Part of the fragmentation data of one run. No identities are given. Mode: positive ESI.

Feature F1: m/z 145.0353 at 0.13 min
Small (<15%): [56.965 62.930 85.963 97.008 99.044 120.981 121.966]
Large (>15%): [84.960 102.970 122.019]

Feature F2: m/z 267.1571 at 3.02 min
Small (<15%): [69.070 79.054 81.070 84.081 95.086 97.065 100.076 107.049 231.138]
Large (>15%): [267.157]

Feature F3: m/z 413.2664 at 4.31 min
Small (<15%): [81.070 93.070 105.070 107.086 119.086 147.116 157.102 357.784 371.211]
Large (>15%): [413.265]

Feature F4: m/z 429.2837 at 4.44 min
Small (<15%): [81.070 95.086 105.070 107.086 114.067 121.101 145.101 165.092 314.386]
Large (>15%): [429.281]

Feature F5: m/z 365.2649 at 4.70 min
Small (<15%): [81.070 105.070 107.085 146.982 147.117 190.818 265.079 303.191 362.055]
Large (>15%): [365.266]

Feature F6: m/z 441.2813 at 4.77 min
Small (<15%): [95.086 107.086 114.067 149.133 175.147 178.010 191.106 321.887 359.811]
Large (>15%): [441.283]

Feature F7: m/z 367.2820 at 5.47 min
Small (<15%): [130.170 149.133 294.285]
Large (>15%): [90.977 367.285]

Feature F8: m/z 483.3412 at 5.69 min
Small (<15%): [299.257]
Large (>15%): [437.264 438.267]

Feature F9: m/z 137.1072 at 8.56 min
Small (<15%): [92.109]
Large (>15%): [137.107]

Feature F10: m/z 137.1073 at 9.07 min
Small (<15%): [109.076]
Large (>15%): [137.107]
